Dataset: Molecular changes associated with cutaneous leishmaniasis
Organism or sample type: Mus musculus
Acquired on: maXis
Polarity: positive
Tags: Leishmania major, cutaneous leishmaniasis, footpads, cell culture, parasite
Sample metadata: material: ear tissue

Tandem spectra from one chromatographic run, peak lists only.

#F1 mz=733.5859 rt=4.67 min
mass | 86.0996 | 104.1091 | 125.0017 | 184.0762 | 185.0792 | 733.5808
relative abundance | 21 | 3 | 16 | 100 | 4 | 2

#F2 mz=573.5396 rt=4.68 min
mass | 79.0571 | 81.0732 | 82.0719 | 83.0892 | 84.0835 | 95.0874 | 109.1047 | 110.0634 | 123.1203 | 434.4005 | 500.4486 | 501.4514 | 502.4591 | 573.5363
relative abundance | 12 | 64 | 11 | 16 | 38 | 35 | 11 | 24 | 100 | 17 | 46 | 21 | 19 | 89

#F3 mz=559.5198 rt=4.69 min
mass | 79.0576 | 81.0726 | 84.0837 | 93.0738 | 95.0900 | 123.1196 | 250.2563 | 251.2611 | 458.4361 | 468.4157 | 469.4147 | 486.4331 | 487.4335 | 559.5212
relative abundance | 24 | 100 | 22 | 34 | 37 | 68 | 67 | 25 | 20 | 22 | 20 | 94 | 20 | 48

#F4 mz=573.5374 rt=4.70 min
mass | 81.0732 | 82.0742 | 83.0893 | 84.0830 | 95.0888 | 110.0632 | 123.1194 | 124.1230 | 434.4021 | 472.4552 | 500.4501 | 501.4540 | 502.4601 | 573.5336
relative abundance | 92 | 9 | 9 | 23 | 14 | 8 | 100 | 9 | 16 | 9 | 21 | 12 | 15 | 48

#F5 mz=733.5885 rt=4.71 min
mass | 86.1000 | 104.1089 | 125.0023 | 143.0145 | 184.0764 | 185.0797 | 733.5876
relative abundance | 22 | 2 | 20 | 2 | 100 | 9 | 3

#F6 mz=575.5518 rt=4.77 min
mass | 79.0572 | 81.0730 | 84.0822 | 95.0874 | 110.0622 | 123.1192 | 124.1223 | 434.4012 | 436.4140 | 500.4470 | 502.4612 | 503.4650 | 573.5363 | 575.5529
relative abundance | 9 | 67 | 16 | 12 | 9 | 100 | 9 | 7 | 10 | 20 | 35 | 8 | 25 | 52

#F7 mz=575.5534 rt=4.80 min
mass | 81.0734 | 84.0832 | 95.0888 | 109.1036 | 110.0638 | 123.1193 | 124.1231 | 434.4019 | 436.4097 | 500.4463 | 502.4674 | 503.4682 | 573.5392 | 575.5524
relative abundance | 59 | 29 | 23 | 8 | 7 | 100 | 12 | 8 | 7 | 20 | 31 | 9 | 21 | 53

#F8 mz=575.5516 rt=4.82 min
mass | 81.0738 | 82.0733 | 84.0842 | 95.0884 | 110.0633 | 123.1198 | 124.1218 | 292.2056 | 436.4159 | 500.4461 | 502.4638 | 503.4688 | 573.5336 | 575.5507
relative abundance | 93 | 9 | 28 | 20 | 11 | 100 | 11 | 8 | 8 | 18 | 32 | 14 | 10 | 64

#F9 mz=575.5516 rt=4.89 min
mass | 81.0729 | 82.0715 | 84.0846 | 95.0875 | 123.1194 | 124.1230 | 436.4201 | 474.4651 | 500.4459 | 501.4482 | 502.4632 | 503.4660 | 573.5344 | 575.5515
relative abundance | 68 | 8 | 26 | 19 | 100 | 8 | 13 | 8 | 14 | 6 | 30 | 11 | 21 | 89

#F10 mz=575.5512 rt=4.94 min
mass | 79.0581 | 81.0730 | 83.0889 | 84.0843 | 95.0890 | 110.0604 | 123.1204 | 436.4160 | 474.4702 | 500.4400 | 502.4615 | 503.4640 | 573.5363 | 575.5536
relative abundance | 7 | 74 | 7 | 21 | 18 | 12 | 100 | 8 | 10 | 18 | 21 | 12 | 14 | 76

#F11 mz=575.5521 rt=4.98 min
mass | 79.0572 | 81.0728 | 84.0841 | 95.0896 | 110.0633 | 123.1199 | 124.1229 | 436.4205 | 474.4727 | 500.4545 | 501.4498 | 502.4623 | 503.4702 | 575.5540
relative abundance | 7 | 74 | 29 | 22 | 7 | 100 | 12 | 12 | 8 | 13 | 8 | 42 | 8 | 53

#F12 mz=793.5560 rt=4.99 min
mass | 81.0749 | 86.0994 | 95.0883 | 125.0027 | 184.0760 | 185.0793
relative abundance | 2 | 24 | 3 | 20 | 100 | 6

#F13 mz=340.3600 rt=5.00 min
mass | 83.0536 | 85.1064 | 88.0792 | 96.0850 | 100.0801 | 109.1086 | 123.1229 | 136.9339 | 142.9803 | 144.1292 | 173.1328 | 298.2826 | 338.3484 | 340.3618
relative abundance | 19 | 9 | 20 | 8 | 9 | 13 | 9 | 8 | 8 | 9 | 7 | 7 | 15 | 100

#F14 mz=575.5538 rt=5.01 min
mass | 79.0584 | 81.0732 | 84.0841 | 95.0879 | 110.0638 | 123.1195 | 436.4182 | 474.4705 | 500.4468 | 501.4516 | 502.4662 | 503.4645 | 573.5358 | 575.5485
relative abundance | 10 | 80 | 34 | 29 | 10 | 100 | 18 | 16 | 30 | 12 | 23 | 12 | 16 | 77

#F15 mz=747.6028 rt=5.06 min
mass | 86.0996 | 104.1095 | 125.0033 | 184.0761 | 185.0784
relative abundance | 22 | 2 | 20 | 100 | 5

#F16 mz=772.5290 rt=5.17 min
mass | 79.0568 | 81.0727 | 86.0997 | 91.0577 | 93.0729 | 95.0902 | 104.1115 | 105.0712 | 119.0883 | 125.0029 | 184.0760 | 185.0784 | 385.2758 | 386.2803
relative abundance | 3 | 5 | 24 | 4 | 4 | 4 | 2 | 2 | 2 | 20 | 100 | 6 | 7 | 2

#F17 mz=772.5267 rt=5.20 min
mass | 79.0565 | 81.0731 | 86.0994 | 87.1024 | 91.0571 | 93.0726 | 98.9868 | 104.1104 | 125.0031 | 184.0762 | 185.0788 | 385.2771
relative abundance | 3 | 6 | 22 | 2 | 2 | 3 | 2 | 2 | 21 | 100 | 5 | 5

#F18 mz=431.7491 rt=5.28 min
mass | 80.0626 | 86.1002 | 91.0558 | 98.9881 | 125.0012 | 128.9873 | 132.9978 | 140.9890 | 153.9965 | 166.9996 | 169.0013 | 175.9965 | 184.0783 | 191.0092
relative abundance | 16 | 100 | 35 | 31 | 51 | 20 | 17 | 23 | 30 | 19 | 22 | 18 | 47 | 18

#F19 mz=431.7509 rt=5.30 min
mass | 86.0994 | 87.1041 | 98.9893 | 125.0017 | 140.9867 | 142.9816 | 146.9945 | 153.9928 | 155.0023 | 163.0182 | 168.9930 | 170.9917 | 183.0132 | 184.0763
relative abundance | 100 | 36 | 78 | 87 | 75 | 71 | 34 | 32 | 80 | 52 | 34 | 40 | 39 | 76

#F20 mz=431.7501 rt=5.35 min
mass | 79.0568 | 86.1000 | 87.1044 | 98.9888 | 125.0026 | 129.0731 | 140.9885 | 142.9834 | 155.0027 | 160.9886 | 163.0160 | 174.9926 | 184.0765 | 190.9967
relative abundance | 21 | 100 | 19 | 22 | 74 | 17 | 35 | 34 | 48 | 23 | 56 | 18 | 73 | 17

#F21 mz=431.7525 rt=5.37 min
mass | 86.0988 | 91.0563 | 98.9861 | 125.0029 | 134.9750 | 140.9911 | 144.9833 | 153.9934 | 159.0189 | 163.0195 | 164.9975 | 166.9975 | 170.9966 | 189.0088
relative abundance | 100 | 26 | 39 | 75 | 18 | 49 | 27 | 28 | 29 | 52 | 37 | 18 | 23 | 33

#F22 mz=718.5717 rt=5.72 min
mass | 79.0568 | 81.0728 | 86.0995 | 91.0568 | 93.0729 | 95.0879 | 97.0684 | 105.0730 | 125.0027 | 184.0760 | 185.0813 | 266.2888
relative abundance | 4 | 5 | 25 | 4 | 4 | 5 | 2 | 2 | 22 | 100 | 6 | 3

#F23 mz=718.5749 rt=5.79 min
mass | 86.0999 | 91.0568 | 104.1107 | 125.0026 | 184.0760 | 185.0794
relative abundance | 22 | 3 | 4 | 23 | 100 | 5

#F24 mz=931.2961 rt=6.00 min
mass | 91.0575 | 119.0895 | 175.1150 | 293.0618 | 315.0826 | 317.0814 | 355.0190 | 393.1291 | 395.1261 | 455.0819 | 457.0823 | 539.1428 | 541.1447 | 931.2964
relative abundance | 27 | 35 | 19 | 33 | 62 | 18 | 20 | 47 | 25 | 43 | 21 | 50 | 20 | 100

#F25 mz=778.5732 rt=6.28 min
mass | 79.0570 | 81.0732 | 83.0881 | 86.0996 | 91.0574 | 93.0729 | 95.0884 | 104.1103 | 125.0027 | 146.9829 | 184.0754 | 185.0794 | 385.2741 | 389.3052
relative abundance | 7 | 6 | 4 | 31 | 7 | 5 | 8 | 3 | 21 | 4 | 100 | 6 | 5 | 7

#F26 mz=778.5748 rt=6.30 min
mass | 79.0584 | 81.0723 | 86.0999 | 91.0571 | 93.0737 | 105.0718 | 119.0881 | 125.0026 | 146.9840 | 184.0760 | 185.0769 | 385.2786 | 389.3058 | 778.5704
relative abundance | 5 | 9 | 27 | 9 | 5 | 4 | 5 | 21 | 5 | 100 | 4 | 4 | 9 | 4

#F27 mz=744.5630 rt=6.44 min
mass | 81.0733 | 86.0998 | 95.0876 | 104.1088 | 109.1040 | 125.0028 | 184.0761 | 185.0788 | 603.5352
relative abundance | 4 | 24 | 3 | 2 | 2 | 20 | 100 | 5 | 4

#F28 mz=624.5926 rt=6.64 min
mass | 81.0720 | 82.0683 | 95.0891 | 96.0858 | 107.0883 | 224.2400 | 236.2399 | 238.2564 | 250.2563 | 251.2593 | 254.2497 | 264.2729 | 268.2640 | 282.2811
relative abundance | 12 | 34 | 8 | 8 | 8 | 8 | 18 | 12 | 100 | 29 | 9 | 8 | 15 | 11

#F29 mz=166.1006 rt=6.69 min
mass | 83.0644 | 83.1186 | 84.0664 | 124.0885 | 125.0927 | 166.1002
relative abundance | 55 | 3 | 10 | 100 | 17 | 20

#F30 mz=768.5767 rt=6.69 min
mass | 86.0994 | 104.1098 | 125.0026 | 184.0758 | 185.0792 | 627.5378
relative abundance | 22 | 2 | 19 | 100 | 4 | 2

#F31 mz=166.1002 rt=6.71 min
mass | 83.0641 | 84.0437 | 120.0827 | 124.0904 | 125.0925 | 125.1109 | 148.0917 | 166.1034
relative abundance | 22 | 4 | 6 | 100 | 7 | 5 | 11 | 20

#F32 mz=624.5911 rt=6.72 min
mass | 79.0599 | 81.0727 | 82.0675 | 83.0876 | 93.0722 | 184.0759 | 224.2390 | 236.2406 | 237.2449 | 238.2546 | 250.2560 | 251.2541 | 268.2654 | 558.5709
relative abundance | 21 | 12 | 47 | 13 | 18 | 11 | 13 | 77 | 25 | 15 | 100 | 18 | 25 | 10

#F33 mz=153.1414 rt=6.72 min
mass | 92.9066 | 109.0528 | 125.1085 | 135.0541 | 153.1403
relative abundance | 12 | 15 | 7 | 7 | 100

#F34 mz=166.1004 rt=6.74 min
mass | 83.0629 | 84.0481 | 103.0558 | 120.0832 | 124.0902 | 125.0625 | 148.0874 | 166.1022
relative abundance | 13 | 19 | 7 | 6 | 100 | 5 | 5 | 23

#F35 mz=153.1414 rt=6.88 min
mass | 94.0546 | 96.0851 | 125.1117 | 153.1420
relative abundance | 5 | 6 | 12 | 100

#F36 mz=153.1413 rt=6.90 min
mass | 83.0630 | 93.0598 | 98.0774 | 111.0427 | 125.1107 | 153.1423
relative abundance | 5 | 11 | 13 | 9 | 18 | 100

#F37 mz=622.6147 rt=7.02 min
mass | 79.0580 | 81.0671 | 82.0689 | 93.0749 | 96.0850 | 97.1056 | 236.2402 | 237.2410 | 250.2565 | 251.2597 | 254.2522 | 264.2704 | 265.2726 | 268.2706
relative abundance | 13 | 7 | 44 | 17 | 8 | 7 | 100 | 11 | 68 | 12 | 18 | 27 | 13 | 7

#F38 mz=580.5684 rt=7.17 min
mass | 81.0734 | 82.0687 | 95.0763 | 96.0838 | 236.2418 | 238.2547 | 250.2564 | 251.2590 | 264.2680 | 268.2646 | 269.2706 | 278.2897 | 282.2820 | 562.5575
relative abundance | 10 | 31 | 9 | 11 | 32 | 12 | 100 | 22 | 12 | 13 | 7 | 8 | 24 | 15

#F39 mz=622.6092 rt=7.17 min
mass | 82.0684 | 93.0744 | 95.0904 | 96.0823 | 107.0883 | 121.1045 | 236.2406 | 237.2431 | 250.2568 | 254.2518 | 262.2523 | 264.2697 | 265.2735 | 622.6182
relative abundance | 44 | 16 | 13 | 13 | 10 | 8 | 100 | 15 | 36 | 18 | 7 | 29 | 10 | 11

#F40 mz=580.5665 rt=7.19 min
mass | 79.0567 | 81.0719 | 82.0681 | 83.0710 | 95.0876 | 96.0838 | 224.2413 | 236.2414 | 238.2529 | 250.2551 | 251.2573 | 268.2695 | 282.2814 | 562.5586
relative abundance | 5 | 6 | 23 | 7 | 6 | 12 | 8 | 32 | 10 | 100 | 21 | 7 | 13 | 6

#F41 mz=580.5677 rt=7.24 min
mass | 79.0565 | 81.0716 | 82.0684 | 95.0876 | 208.2082 | 222.2263 | 236.2395 | 237.2449 | 238.2569 | 250.2559 | 251.2594 | 264.2749 | 268.2625 | 282.2832
relative abundance | 9 | 8 | 37 | 10 | 17 | 16 | 33 | 7 | 8 | 100 | 17 | 8 | 8 | 15

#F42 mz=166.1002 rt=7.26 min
mass | 81.0742 | 83.0623 | 84.0481 | 94.0693 | 103.0596 | 107.0610 | 120.9689 | 124.0900 | 125.0760 | 125.0898 | 148.0913 | 149.0681 | 166.0990
relative abundance | 3 | 18 | 8 | 2 | 3 | 13 | 3 | 100 | 3 | 4 | 6 | 3 | 14

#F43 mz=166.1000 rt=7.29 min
mass | 83.0640 | 85.0490 | 107.0608 | 124.0901 | 125.0938 | 126.0784 | 166.1034
relative abundance | 23 | 3 | 5 | 100 | 7 | 3 | 13

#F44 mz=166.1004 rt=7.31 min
mass | 83.0636 | 84.0469 | 84.9640 | 95.0600 | 107.0508 | 123.0929 | 124.0906 | 125.0945 | 142.9761 | 148.0903 | 149.0734 | 166.0983
relative abundance | 11 | 2 | 2 | 3 | 3 | 3 | 100 | 6 | 3 | 3 | 2 | 15

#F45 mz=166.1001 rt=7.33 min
mass | 83.0644 | 84.0472 | 96.0477 | 107.0596 | 107.0921 | 112.1019 | 124.0895 | 125.0728 | 127.0813 | 138.0820 | 166.0981
relative abundance | 12 | 12 | 3 | 2 | 3 | 3 | 100 | 9 | 2 | 3 | 8

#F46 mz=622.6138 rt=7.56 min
mass | 79.0565 | 81.0729 | 82.0687 | 83.0886 | 93.0730 | 96.0840 | 109.1028 | 236.2402 | 237.2419 | 250.2553 | 254.2508 | 262.2536 | 264.2719 | 265.2739
relative abundance | 10 | 11 | 47 | 6 | 9 | 16 | 6 | 100 | 18 | 21 | 11 | 7 | 53 | 10

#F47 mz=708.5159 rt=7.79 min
mass | 251.0502 | 264.2719 | 327.0796 | 383.1425 | 384.1481 | 439.2028 | 440.2082 | 495.2668 | 496.2745 | 551.3284 | 607.3909 | 663.4542 | 664.4570 | 708.5195
relative abundance | 40 | 53 | 97 | 75 | 21 | 100 | 37 | 100 | 40 | 55 | 57 | 58 | 20 | 19

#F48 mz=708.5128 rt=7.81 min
mass | 251.0488 | 327.0807 | 328.0823 | 383.1443 | 384.1459 | 439.2048 | 440.2075 | 495.2685 | 496.2701 | 551.3316 | 552.3369 | 607.3904 | 608.3940 | 663.4561
relative abundance | 25 | 69 | 15 | 72 | 17 | 83 | 20 | 100 | 26 | 48 | 17 | 40 | 15 | 27

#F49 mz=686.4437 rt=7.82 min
mass | 81.0728 | 147.1183 | 250.2529 | 251.0482 | 327.0762 | 328.0816 | 329.0882 | 330.0833 | 384.1466 | 385.1483 | 441.2129 | 496.2763 | 553.3314 | 686.4377
relative abundance | 18 | 9 | 5 | 10 | 6 | 8 | 8 | 8 | 13 | 7 | 11 | 7 | 5 | 100

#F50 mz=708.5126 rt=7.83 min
mass | 147.1205 | 251.0495 | 327.0799 | 328.0823 | 383.1420 | 384.1483 | 439.2060 | 440.2067 | 495.2679 | 496.2738 | 551.3317 | 607.3923 | 608.3956 | 663.4562
relative abundance | 17 | 26 | 80 | 17 | 74 | 15 | 79 | 16 | 100 | 34 | 48 | 39 | 17 | 20

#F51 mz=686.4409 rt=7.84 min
mass | 250.2548 | 251.2608 | 252.0540 | 327.0770 | 329.0862 | 383.1384 | 384.1425 | 385.1484 | 440.2077 | 441.2112 | 496.2725 | 497.2748 | 609.4036 | 686.4417
relative abundance | 4 | 6 | 6 | 5 | 4 | 4 | 5 | 5 | 5 | 4 | 6 | 14 | 4 | 100

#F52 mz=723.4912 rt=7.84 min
mass | 327.0789 | 328.0816 | 383.1431 | 384.1478 | 439.2057 | 440.2089 | 495.2650 | 496.2689 | 551.3312 | 552.3375 | 607.3920 | 663.4548 | 685.4346 | 686.4378
relative abundance | 87 | 25 | 77 | 24 | 95 | 28 | 100 | 34 | 53 | 25 | 43 | 24 | 98 | 37

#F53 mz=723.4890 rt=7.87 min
mass | 251.0500 | 327.0785 | 383.1406 | 384.1434 | 439.2055 | 440.2099 | 495.2671 | 496.2702 | 551.3288 | 607.3896 | 608.3947 | 663.4541 | 685.4348 | 686.4412
relative abundance | 26 | 89 | 79 | 19 | 88 | 24 | 96 | 36 | 49 | 54 | 20 | 23 | 100 | 38

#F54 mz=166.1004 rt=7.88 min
mass | 83.0637 | 84.0497 | 107.0638 | 108.0825 | 123.0877 | 124.0894 | 125.0911 | 166.1003
relative abundance | 14 | 7 | 4 | 2 | 4 | 100 | 6 | 15

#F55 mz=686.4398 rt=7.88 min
mass | 82.0680 | 250.2549 | 251.0473 | 252.0472 | 328.0833 | 329.0874 | 383.1386 | 384.1438 | 385.1498 | 440.2088 | 441.2132 | 496.2762 | 497.2704 | 686.4404
relative abundance | 5 | 7 | 4 | 4 | 9 | 6 | 5 | 6 | 4 | 6 | 5 | 4 | 10 | 100

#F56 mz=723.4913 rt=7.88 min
mass | 147.1194 | 251.0484 | 327.0796 | 383.1421 | 439.2042 | 440.2090 | 495.2676 | 496.2701 | 551.3295 | 552.3327 | 607.3917 | 663.4537 | 685.4354 | 686.4424
relative abundance | 18 | 25 | 79 | 69 | 92 | 22 | 100 | 30 | 43 | 16 | 33 | 28 | 96 | 34

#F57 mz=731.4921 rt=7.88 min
mass | 79.0577 | 81.0740 | 83.0885 | 86.0990 | 184.0763 | 294.3174 | 327.0799 | 339.2915 | 383.1385 | 439.2057 | 495.2714 | 686.4427 | 687.4424 | 688.4359
relative abundance | 15 | 13 | 11 | 28 | 100 | 11 | 14 | 33 | 11 | 21 | 22 | 82 | 77 | 17

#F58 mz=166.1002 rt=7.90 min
mass | 83.0631 | 84.0480 | 107.0609 | 107.0818 | 118.8994 | 122.0829 | 124.0897 | 125.0744 | 148.0916 | 166.0993
relative abundance | 23 | 6 | 7 | 2 | 2 | 2 | 100 | 4 | 2 | 12

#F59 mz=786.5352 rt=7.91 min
mass | 86.0992 | 123.0570 | 124.0893 | 125.0021 | 125.0834 | 184.0759 | 185.0798 | 327.0774 | 383.1426 | 439.2080 | 495.2622 | 551.3271 | 605.5493
relative abundance | 16 | 4 | 62 | 14 | 9 | 100 | 5 | 4 | 3 | 4 | 4 | 2 | 2

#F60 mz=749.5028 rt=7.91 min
mass | 83.0644 | 84.0465 | 86.1004 | 87.0584 | 125.0021 | 184.0754 | 327.0768 | 383.1416 | 439.2022 | 495.2665 | 496.2722 | 551.3311 | 607.3931 | 663.4585
relative abundance | 20 | 23 | 14 | 100 | 13 | 70 | 41 | 25 | 26 | 36 | 12 | 21 | 24 | 17

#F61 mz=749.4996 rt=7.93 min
mass | 83.0637 | 84.0485 | 86.0988 | 87.0581 | 121.1052 | 125.0008 | 184.0757 | 327.0814 | 383.1419 | 439.2087 | 495.2686 | 496.2673 | 551.3281 | 607.3898
relative abundance | 21 | 35 | 26 | 75 | 10 | 15 | 100 | 30 | 25 | 24 | 28 | 20 | 22 | 17

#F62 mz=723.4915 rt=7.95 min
mass | 147.1183 | 184.0757 | 251.0484 | 327.0793 | 328.0841 | 383.1421 | 439.2025 | 495.2680 | 496.2738 | 551.3295 | 607.3943 | 663.4567 | 685.4360 | 686.4536
relative abundance | 16 | 31 | 38 | 100 | 18 | 78 | 81 | 84 | 27 | 46 | 37 | 24 | 91 | 21

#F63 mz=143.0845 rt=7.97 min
mass | 84.0471 | 101.0736 | 121.9686 | 131.9624 | 139.9881
relative abundance | 14 | 17 | 100 | 15 | 6

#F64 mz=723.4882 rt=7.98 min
mass | 184.0757 | 251.0481 | 327.0791 | 328.0856 | 383.1426 | 384.1447 | 439.2018 | 440.2041 | 495.2704 | 496.2749 | 551.3322 | 607.3943 | 685.4376 | 686.4406
relative abundance | 35 | 25 | 100 | 20 | 59 | 25 | 97 | 30 | 91 | 28 | 52 | 38 | 68 | 46

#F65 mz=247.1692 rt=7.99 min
mass | 83.0630 | 93.0484 | 106.9071 | 124.0902 | 125.0929 | 130.0655 | 147.0403 | 147.0999 | 148.0897 | 161.1188 | 164.0861 | 165.1120 | 176.1235 | 177.1533
relative abundance | 14 | 7 | 6 | 100 | 6 | 5 | 8 | 3 | 18 | 5 | 4 | 7 | 6 | 5

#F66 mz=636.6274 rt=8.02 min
mass | 79.0577 | 82.0685 | 91.0577 | 93.0724 | 95.0893 | 107.0873 | 109.0992 | 110.0997 | 236.2371 | 250.2563 | 251.2596 | 264.2726 | 268.2657 | 310.3147
relative abundance | 16 | 43 | 6 | 12 | 10 | 5 | 5 | 8 | 8 | 100 | 15 | 18 | 11 | 9

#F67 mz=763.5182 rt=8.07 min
mass | 79.0564 | 81.0719 | 86.1001 | 87.1038 | 95.0866 | 97.0796 | 101.0740 | 125.0014 | 184.0761 | 185.0783 | 236.2357 | 508.5443 | 760.5862 | 761.5770
relative abundance | 3 | 2 | 17 | 3 | 2 | 3 | 45 | 13 | 100 | 7 | 4 | 2 | 3 | 3

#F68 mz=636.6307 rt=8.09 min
mass | 79.0576 | 81.0738 | 82.0686 | 83.0891 | 93.0725 | 96.0839 | 105.0471 | 121.1043 | 236.2396 | 238.2573 | 250.2548 | 251.2604 | 264.2721 | 268.2666
relative abundance | 11 | 5 | 32 | 6 | 9 | 10 | 5 | 6 | 11 | 6 | 100 | 19 | 14 | 6

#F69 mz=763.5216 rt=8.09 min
mass | 83.0870 | 86.0996 | 87.1018 | 98.0740 | 101.0741 | 102.0765 | 104.1091 | 125.0029 | 184.0756 | 185.0797 | 236.2467
relative abundance | 2 | 21 | 2 | 2 | 69 | 3 | 3 | 17 | 100 | 10 | 2

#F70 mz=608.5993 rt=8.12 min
mass | 79.0578 | 81.0725 | 82.0682 | 93.0725 | 95.0896 | 96.0850 | 236.2393 | 237.2399 | 238.2588 | 250.2560 | 264.2697 | 265.2726 | 268.2632 | 590.5899
relative abundance | 13 | 13 | 52 | 14 | 11 | 12 | 34 | 17 | 9 | 100 | 18 | 11 | 12 | 8

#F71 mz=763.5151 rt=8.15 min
mass | 81.0738 | 86.1001 | 87.1022 | 98.0783 | 101.0744 | 102.0764 | 104.1135 | 125.0034 | 184.0758 | 185.0806 | 186.0887 | 250.2518 | 760.5729 | 760.8213
relative abundance | 2 | 18 | 3 | 3 | 70 | 5 | 3 | 12 | 100 | 4 | 2 | 3 | 3 | 3

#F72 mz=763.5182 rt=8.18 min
mass | 86.0993 | 98.9881 | 101.0742 | 102.0738 | 102.1273 | 104.1054 | 125.0030 | 184.0758 | 185.0781 | 236.2503 | 264.2727 | 627.5305
relative abundance | 27 | 3 | 50 | 3 | 3 | 3 | 25 | 100 | 9 | 3 | 3 | 2

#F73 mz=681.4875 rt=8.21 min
mass | 82.0676 | 95.0882 | 238.2553 | 250.2554 | 251.0510 | 251.2584 | 268.2658 | 327.0799 | 383.1422 | 439.2059 | 440.2070 | 495.2624 | 551.3309 | 607.3914
relative abundance | 17 | 11 | 15 | 100 | 15 | 22 | 18 | 38 | 23 | 28 | 13 | 34 | 20 | 12

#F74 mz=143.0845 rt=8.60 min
mass | 74.9391 | 90.9365 | 101.0737 | 103.9564 | 121.9690 | 131.9642
relative abundance | 2 | 3 | 12 | 2 | 100 | 10

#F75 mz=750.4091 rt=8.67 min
mass | 147.1201 | 184.0772 | 219.0954 | 236.2376 | 331.1462 | 333.0687 | 471.1543 | 693.3523 | 694.3460 | 695.3480 | 709.3814 | 710.3863 | 711.3780 | 712.3802
relative abundance | 9 | 11 | 8 | 17 | 15 | 7 | 10 | 27 | 11 | 13 | 100 | 47 | 43 | 17

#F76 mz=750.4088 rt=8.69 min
mass | 147.1194 | 219.0962 | 236.2394 | 331.1493 | 333.0672 | 387.2112 | 471.1516 | 693.3499 | 694.3552 | 695.3445 | 709.3827 | 710.3851 | 711.3823 | 712.3826
relative abundance | 19 | 13 | 13 | 15 | 13 | 11 | 9 | 26 | 13 | 12 | 100 | 38 | 40 | 13

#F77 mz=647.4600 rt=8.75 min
mass | 79.0569 | 82.0683 | 93.0726 | 95.0881 | 96.0841 | 147.1185 | 235.0524 | 236.2386 | 250.2549 | 252.2703 | 264.2715 | 265.2717 | 282.2808 | 647.4583
relative abundance | 8 | 36 | 7 | 8 | 8 | 13 | 9 | 74 | 30 | 8 | 100 | 11 | 9 | 16

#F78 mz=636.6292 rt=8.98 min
mass | 79.0573 | 81.0629 | 81.0723 | 82.0683 | 95.0881 | 96.0825 | 110.0974 | 121.1033 | 248.2360 | 250.2559 | 251.2606 | 264.2727 | 268.2688 | 636.6364
relative abundance | 6 | 6 | 11 | 30 | 7 | 7 | 5 | 4 | 7 | 100 | 23 | 15 | 9 | 6

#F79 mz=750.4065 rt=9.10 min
mass | 147.1207 | 191.1447 | 317.0383 | 331.1478 | 333.0728 | 471.1555 | 487.1792 | 505.1928 | 693.3462 | 695.3544 | 709.3820 | 710.3851 | 711.3808 | 712.3845
relative abundance | 15 | 12 | 19 | 17 | 11 | 11 | 9 | 10 | 22 | 16 | 100 | 52 | 41 | 15

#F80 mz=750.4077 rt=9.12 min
mass | 147.1183 | 191.1432 | 271.0833 | 331.1491 | 333.0652 | 387.2074 | 471.1504 | 693.3501 | 694.3566 | 695.3451 | 709.3803 | 710.3866 | 711.3822 | 712.3887
relative abundance | 15 | 9 | 9 | 21 | 14 | 10 | 11 | 20 | 12 | 21 | 100 | 27 | 38 | 12

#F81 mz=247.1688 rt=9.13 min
mass | 83.0628 | 107.0624 | 124.0901 | 125.0876 | 148.0888 | 165.1170 | 189.1167 | 247.1674
relative abundance | 12 | 10 | 100 | 3 | 13 | 9 | 4 | 6

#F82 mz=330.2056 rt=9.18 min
mass | 83.0631 | 93.0601 | 107.0623 | 124.0900 | 148.0906 | 149.0762 | 149.0885 | 165.1154 | 166.0999 | 166.1221 | 189.1149 | 207.1271 | 208.1327 | 230.1426
relative abundance | 55 | 11 | 27 | 100 | 43 | 9 | 9 | 64 | 17 | 6 | 6 | 67 | 9 | 21

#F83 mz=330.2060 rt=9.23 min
mass | 83.0653 | 107.0646 | 124.0892 | 125.0787 | 148.0897 | 149.0745 | 165.1167 | 166.1182 | 190.0991 | 207.1289 | 208.1306 | 230.1420 | 231.1395 | 330.2104
relative abundance | 41 | 18 | 100 | 4 | 52 | 6 | 50 | 4 | 8 | 25 | 6 | 29 | 6 | 4

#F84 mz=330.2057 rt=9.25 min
mass | 80.0536 | 83.0628 | 107.0633 | 124.0900 | 125.0926 | 131.0624 | 148.0900 | 149.0729 | 165.1157 | 166.1143 | 190.0945 | 207.1251 | 230.1422 | 231.1309
relative abundance | 5 | 33 | 25 | 100 | 7 | 3 | 41 | 5 | 59 | 5 | 6 | 13 | 13 | 6

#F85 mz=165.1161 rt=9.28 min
mass | 77.9442 | 78.9531 | 83.0648 | 84.0488 | 95.9560 | 107.0653 | 107.1474 | 108.0704 | 124.0896 | 125.0758 | 132.0682 | 136.0758 | 149.0755 | 165.1191
relative abundance | 9 | 5 | 12 | 12 | 6 | 55 | 6 | 19 | 100 | 13 | 8 | 4 | 8 | 8

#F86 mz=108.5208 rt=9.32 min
mass | 93.0045 | 97.0118 | 98.9542 | 106.0202
relative abundance | 7 | 100 | 10 | 41

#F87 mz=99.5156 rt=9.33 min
mass | 74.9401 | 88.0072 | 92.9485 | 93.9617 | 97.0121
relative abundance | 5 | 8 | 6 | 8 | 100

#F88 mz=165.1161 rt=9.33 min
mass | 80.0525 | 83.0655 | 84.9547 | 103.9763 | 107.0629 | 108.0663 | 118.9692 | 119.9528 | 119.9754 | 121.1075 | 124.0900 | 125.0918 | 130.0685 | 148.0885
relative abundance | 9 | 16 | 6 | 8 | 54 | 8 | 16 | 10 | 7 | 7 | 100 | 9 | 9 | 25

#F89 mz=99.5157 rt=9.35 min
mass | 74.9436 | 76.0009 | 76.9993 | 79.0027 | 88.0087 | 92.9507 | 93.9577 | 97.0109
relative abundance | 16 | 13 | 16 | 13 | 16 | 12 | 10 | 100

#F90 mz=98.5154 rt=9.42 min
mass | 75.0026 | 78.0012 | 84.0062 | 87.0068 | 88.9562 | 89.9522 | 90.9517 | 91.9547 | 93.0112 | 96.0119
relative abundance | 25 | 13 | 45 | 83 | 16 | 11 | 29 | 10 | 42 | 100

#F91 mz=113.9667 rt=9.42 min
mass | 89.9540 | 90.9506 | 91.0053 | 100.0086 | 100.9459 | 102.0151 | 108.9609 | 113.9667
relative abundance | 3 | 100 | 10 | 5 | 9 | 2 | 31 | 4
